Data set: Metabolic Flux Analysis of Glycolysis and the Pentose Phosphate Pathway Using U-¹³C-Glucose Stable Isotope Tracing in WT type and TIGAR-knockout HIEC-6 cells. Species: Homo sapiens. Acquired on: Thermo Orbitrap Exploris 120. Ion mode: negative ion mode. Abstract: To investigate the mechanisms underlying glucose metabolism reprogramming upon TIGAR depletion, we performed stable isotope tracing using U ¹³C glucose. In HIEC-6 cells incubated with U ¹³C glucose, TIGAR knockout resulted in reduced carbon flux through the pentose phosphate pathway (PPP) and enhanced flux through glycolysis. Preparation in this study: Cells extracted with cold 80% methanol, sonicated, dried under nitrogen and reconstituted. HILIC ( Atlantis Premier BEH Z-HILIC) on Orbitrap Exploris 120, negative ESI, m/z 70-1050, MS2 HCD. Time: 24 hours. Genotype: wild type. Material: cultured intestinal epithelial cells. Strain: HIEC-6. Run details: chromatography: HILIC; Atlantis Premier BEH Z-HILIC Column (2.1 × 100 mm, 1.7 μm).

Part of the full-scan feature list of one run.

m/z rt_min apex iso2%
313.192 0.38 3.0e5 -
422.328 0.38 2.7e5 -
267.233 0.39 2.0e6 -
818.592 0.39 1.4e6 19
770.534 0.39 9.2e5 -
816.576 0.39 7.6e5 -
299.202 0.39 7.3e5 -
355.158 0.39 6.4e5 -
419.239 0.39 5.3e5 -
432.192 0.39 5.3e5 -
118.927 0.39 5.0e5 -
171.103 0.39 4.2e5 -
868.607 0.39 4.1e5 -
864.575 0.39 4.0e5 -
166.051 0.39 3.8e5 -
298.130 0.39 3.2e5 -
112.986 0.39 2.9e5 -
559.471 0.39 2.7e5 -
249.150 0.39 1.1e6 -
184.984 0.39 9.1e5 -
821.602 0.39 5.7e5 -
791.563 0.39 5.4e5 -
461.294 0.39 4.9e5 -
200.012 0.39 4.8e5 -
411.239 0.39 4.0e5 -
370.279 0.39 3.4e5 -
768.518 0.39 3.2e5 -
725.544 0.39 2.2e5 -
533.455 0.40 1.0e6 -
277.217 0.40 7.4e5 -
840.576 0.40 5.6e5 -
277.145 0.40 5.2e5 -
697.392 0.40 4.5e5 -
158.061 0.40 3.9e5 -
843.587 0.40 3.1e5 -
356.263 0.40 2.7e5 -
838.560 0.40 2.7e5 -
842.591 0.40 2.6e5 -
210.158 0.40 2.2e5 -
171.139 0.40 1.8e6 -
239.202 0.40 7.4e5 -
193.087 0.40 6.8e5 -
353.210 0.40 5.4e5 -
165.041 0.40 5.3e5 -
342.247 0.40 5.1e5 -
431.195 0.40 4.7e5 -
238.072 0.40 4.3e5 -
149.010 0.40 3.7e5 -
208.073 0.40 3.3e5 -
748.528 0.40 2.8e5 -
766.539 0.40 2.3e5 -
505.208 0.40 2.0e5 -
666.451 0.41 1.1e6 -
790.560 0.41 8.8e5 -
251.202 0.41 6.8e5 -
152.035 0.41 6.5e5 -
793.570 0.41 6.4e5 -
147.045 0.41 6.2e5 -
357.150 0.41 6.1e5 -
149.061 0.41 5.7e5 -
722.534 0.41 4.3e5 -
299.026 0.41 4.0e5 -
433.332 0.41 3.4e5 -
556.268 0.41 3.2e5 -
85.004 0.41 3.0e5 -
323.220 0.41 2.6e5 -
748.549 0.41 2.6e5 -
722.513 0.41 2.2e5 -
804.576 0.41 2.2e5 -
297.244 0.41 2.0e6 -
365.139 0.41 1.5e6 -
249.186 0.41 1.0e6 -
299.259 0.41 9.9e5 -
283.111 0.41 5.9e5 -
237.186 0.41 4.7e5 -
309.205 0.41 4.4e5 -
354.247 0.41 4.0e5 -
295.228 0.41 4.0e5 -
847.617 0.41 3.7e5 -
669.460 0.41 2.0e5 -
225.186 0.42 9.7e5 -
328.231 0.42 3.1e5 -
445.187 0.42 2.9e5 -
664.435 0.42 2.3e5 -
135.045 0.42 1.9e6 -
269.212 0.42 1.3e6 -
708.446 0.42 3.8e5 -
247.170 0.42 3.1e5 -
319.228 0.42 2.3e5 -
255.197 0.42 2.2e5 -
169.087 0.42 2.0e5 -
195.139 0.43 1.5e6 -
239.129 0.43 1.1e6 -
144.045 0.43 6.3e5 -
150.002 0.43 2.4e5 -
160.936 0.43 1.8e6 -
168.989 0.43 1.2e6 -
141.017 0.43 1.1e6 -
197.020 0.43 4.1e5 -
151.040 0.43 3.7e5 -
223.170 0.43 3.4e5 -
191.984 0.43 2.4e5 -
281.173 0.43 2.1e5 -
273.171 0.43 2.1e5 -
235.170 0.43 7.4e5 -
207.139 0.43 4.1e5 -
248.973 0.43 3.7e5 -
191.181 0.43 3.2e5 -
121.030 0.44 1.8e6 -
185.155 0.44 1.4e6 -
211.170 0.44 5.7e5 -
224.056 0.44 4.4e5 -
160.935 0.45 1.8e6 -
271.228 0.45 1.2e6 -
225.072 0.45 4.3e5 -
233.155 0.45 3.9e5 -
287.143 0.45 2.8e5 -
311.223 0.45 2.6e5 -
759.566 0.45 4.0e5 -
241.181 0.45 2.0e5 -
136.892 0.46 1.1e6 -
197.155 0.46 6.0e5 -
369.056 0.46 5.2e5 -
608.357 0.46 2.1e5 -
277.145 0.46 6.1e5 -
84.991 0.46 4.0e5 -
761.582 0.46 3.5e5 19
547.262 0.46 2.5e5 -
313.238 0.46 2.3e5 -
733.550 0.46 2.1e5 -
230.997 0.47 2.0e6 -
630.341 0.47 5.9e5 -
760.569 0.47 2.0e5 -
105.989 0.47 2.0e5 -
273.127 0.47 1.8e6 -
241.073 0.48 7.7e5 -
201.023 0.48 6.3e5 -
309.170 0.48 3.3e5 -
162.982 0.48 1.4e6 -
93.009 0.48 3.0e5 -
582.342 0.48 2.1e5 -
99.009 0.48 2.0e5 -
168.989 0.49 7.8e5 -
393.101 0.49 2.2e5 -
293.176 0.49 2.1e6 -
236.105 0.49 8.8e5 -
221.155 0.49 5.2e5 -
183.139 0.49 3.8e5 -
227.165 0.49 2.4e5 -
315.254 0.49 2.0e5 -
552.273 0.50 1.2e6 -
554.289 0.50 6.4e5 -
225.008 0.50 2.2e5 -
168.989 0.50 8.7e5 -
531.283 0.50 4.8e5 -
98.949 0.50 2.9e5 -
239.126 0.51 6.4e5 -
506.289 0.51 6.1e5 -
99.009 0.51 3.4e5 -
132.900 0.51 2.7e5 -
414.213 0.51 1.6e6 5
472.219 0.51 3.0e5 -
172.040 0.52 3.4e5 -
608.393 0.52 2.0e5 -
213.150 0.52 5.3e5 -
628.198 0.52 3.1e5 -
527.261 0.52 2.4e5 -
159.056 0.52 2.3e5 -
610.276 0.52 2.2e5 -
159.939 0.53 6.7e5 -
269.139 0.53 6.4e5 -
107.050 0.53 2.9e5 -
259.112 0.53 2.6e5 -
168.989 0.53 9.5e5 -
482.295 0.53 2.5e5 -
480.273 0.54 5.8e5 -
203.002 0.54 4.8e5 -
270.207 0.54 4.1e5 -
565.362 0.54 3.9e5 -
640.292 0.54 3.4e5 -
558.334 0.54 3.3e5 43
530.279 0.54 2.8e5 -
160.936 0.54 1.5e6 -
628.362 0.54 8.4e5 -
135.895 0.54 6.6e5 -
226.018 0.54 5.7e5 -
289.166 0.54 4.3e5 -
73.029 0.54 3.7e5 -
886.546 0.54 3.4e5 -
285.207 0.54 3.1e5 -
664.381 0.54 2.9e5 -
556.317 0.54 2.2e5 -
329.233 0.55 1.5e6 -
297.134 0.55 1.3e6 -
626.346 0.55 8.8e5 -
526.258 0.55 8.6e5 -
201.113 0.55 6.6e5 -
604.362 0.55 5.9e5 -
125.097 0.55 4.2e5 -
557.320 0.55 3.0e5 -
602.346 0.55 1.0e6 -
141.017 0.55 9.8e5 -
568.362 0.55 9.6e5 6
508.341 0.55 9.2e5 -
557.356 0.55 6.8e5 -
506.325 0.55 6.4e5 -
555.272 0.55 5.9e5 -
578.346 0.55 4.7e5 -
530.301 0.55 4.5e5 -
636.349 0.55 4.3e5 -
612.261 0.55 4.2e5 -
885.550 0.55 3.7e5 -
583.360 0.55 3.5e5 -
566.346 0.55 3.4e5 -
353.070 0.55 3.4e5 -
225.150 0.55 3.3e5 -
201.150 0.55 3.0e5 -
509.288 0.55 2.9e5 -
478.258 0.55 2.8e5 -
561.293 0.55 2.7e5 -
600.331 0.55 2.4e5 -
563.347 0.55 2.4e5 -
215.165 0.55 2.3e5 -
228.103 0.55 2.1e5 -
155.108 0.55 2.0e5 -
552.331 0.56 1.1e6 -
401.088 0.56 9.7e5 -
199.134 0.56 9.0e5 -
436.283 0.56 6.2e5 -
540.331 0.56 5.6e5 -
537.331 0.56 5.5e5 -
258.972 0.56 4.1e5 -
464.315 0.56 3.8e5 -
462.299 0.56 3.4e5 -
255.160 0.56 3.0e5 -
335.148 0.56 3.0e5 -
487.306 0.56 2.8e5 33
197.118 0.56 2.8e5 -
345.228 0.56 2.7e5 -
481.236 0.56 2.5e5 -
540.367 0.56 2.5e5 -
287.223 0.56 2.5e5 -
237.150 0.56 2.3e5 -
529.303 0.56 2.2e5 -
256.192 0.56 2.1e5 -
432.312 0.56 2.0e5 -
458.240 0.56 2.0e5 -
451.274 0.56 2.0e5 -
524.278 0.56 1.6e6 -
478.294 0.56 1.5e6 -
172.991 0.56 1.2e6 -
277.018 0.56 1.2e6 -
187.134 0.56 1.1e6 -
498.263 0.56 8.9e5 -
193.090 0.56 8.4e5 -
526.294 0.56 7.8e5 -
185.118 0.56 7.8e5 -
483.169 0.56 6.1e5 -
177.092 0.56 6.0e5 -
365.118 0.56 4.4e5 -
503.288 0.56 4.4e5 -
526.314 0.56 4.3e5 43
181.051 0.56 4.3e5 -
435.252 0.56 4.2e5 -
514.325 0.56 3.8e5 -
349.106 0.56 3.4e5 -
149.061 0.56 3.3e5 -
444.224 0.56 3.1e5 -
165.056 0.56 2.9e5 -
221.082 0.56 2.9e5 -
409.236 0.56 2.7e5 -
94.030 0.56 2.7e5 -
194.119 0.56 2.6e5 -
287.140 0.56 2.6e5 -
600.203 0.56 2.5e5 -
457.236 0.56 2.4e5 -
697.357 0.56 2.2e5 -
527.287 0.56 2.2e5 -
343.213 0.56 2.0e5 -
678.399 0.56 2.0e5 -
285.126 0.57 8.5e5 -
452.278 0.57 7.9e5 -
329.191 0.57 5.9e5 -
173.118 0.57 3.9e5 -
281.060 0.57 2.7e5 -
483.320 0.57 2.6e5 -
225.161 0.57 2.3e5 -
367.213 0.57 2.2e5 -
277.072 0.57 2.1e5 -
248.080 0.57 2.0e5 -
380.221 0.57 3.0e5 -
134.047 0.57 3.0e5 -
141.017 0.57 1.2e6 -
333.091 0.57 8.9e5 -
171.060 0.57 3.8e5 -
166.015 0.57 2.5e5 -
201.026 0.57 2.0e5 -
289.102 0.58 2.2e6 5
389.027 0.58 2.1e6 5
74.007 0.58 1.6e6 -
418.069 0.58 5.5e5 -
391.050 0.58 2.0e5 -
415.094 0.58 5.7e5 -
461.962 0.58 2.0e5 -
160.936 0.59 1.6e6 -
163.840 0.60 3.9e5 -
112.986 0.61 1.8e6 -
188.986 0.61 5.3e5 -
165.837 0.61 4.6e5 -
165.837 0.63 5.8e5 -
95.025 0.63 3.3e5 -
171.049 0.63 2.2e5 -
159.939 0.64 5.9e5 -
142.925 0.64 3.3e5 -
160.936 0.64 1.2e6 -
195.906 0.64 3.7e5 -
234.976 0.65 1.1e6 -
168.989 0.65 7.4e5 -
271.940 0.65 2.3e5 -
141.017 0.65 1.2e6 -
165.837 0.67 7.2e5 -
114.934 0.67 5.7e5 -
118.927 0.67 3.2e5 -
117.929 0.67 1.2e6 -
160.936 0.68 1.5e6 -
142.925 0.68 3.8e5 -
146.966 0.68 3.0e5 -
241.083 0.68 2.8e5 -
136.892 0.69 1.5e6 -
117.929 0.69 1.2e6 -
114.949 0.69 3.5e5 -
172.991 0.69 2.6e5 -
159.939 0.71 6.6e5 -
168.989 0.71 8.0e5 -
141.017 0.72 1.1e6 -
171.103 0.72 3.5e5 -
238.913 0.72 4.9e5 -
165.837 0.73 6.2e5 -
117.929 0.73 1.2e6 -
163.840 0.73 6.8e5 -
207.012 0.73 3.6e5 -
192.049 0.74 4.0e5 -
160.936 0.74 1.3e6 -
159.939 0.75 5.7e5 -
141.017 0.75 1.1e6 -
165.837 0.76 6.3e5 -
73.029 0.76 3.2e5 -
192.049 0.77 4.8e5 -
234.976 0.77 9.3e5 -
171.103 0.77 3.2e5 -
194.906 0.78 2.0e6 -
160.936 0.78 1.4e6 -
115.076 0.78 2.9e5 -
448.307 0.78 2.2e5 -
165.837 0.78 6.8e5 -
159.939 0.78 6.1e5 -
118.927 0.78 2.9e5 -
101.061 0.80 3.3e5 -
114.949 0.80 3.2e5 -
194.906 0.81 1.9e6 -
136.892 0.81 1.4e6 -
165.837 0.81 6.0e5 -
182.046 0.81 4.3e5 -
144.866 0.81 2.8e5 -
161.914 0.81 2.6e5 -
163.840 0.83 6.2e5 -
136.892 0.83 1.3e6 -
182.046 0.83 5.0e5 -
161.914 0.83 2.6e5 -
117.929 0.84 1.1e6 -
111.020 0.84 3.5e5 -
160.936 0.84 1.4e6 -
371.059 0.85 7.0e5 -
163.840 0.85 6.2e5 -
135.895 0.85 4.7e5 -
165.078 0.85 4.2e5 -
114.949 0.85 2.9e5 -
73.029 0.86 2.8e5 -
129.056 0.88 5.9e5 -
232.859 0.88 5.3e5 -
186.847 0.88 2.8e5 -
157.901 0.88 2.7e5 -
136.892 0.88 1.3e6 -
165.078 0.88 7.0e5 -
209.853 0.88 4.9e5 -
135.895 0.88 4.8e5 -
137.083 0.88 4.0e5 -
233.897 0.88 2.5e5 -
99.926 0.88 2.5e5 -
101.061 0.89 2.1e5 -
73.029 0.89 2.9e5 -
165.078 0.90 6.6e5 -
132.900 0.90 2.0e5 -
165.837 0.90 5.8e5 -
142.087 0.90 2.2e5 -
117.929 0.91 1.1e6 -
118.927 0.91 2.8e5 -
149.061 0.91 2.1e5 -
137.036 0.91 2.0e5 -
192.067 0.92 2.2e5 -
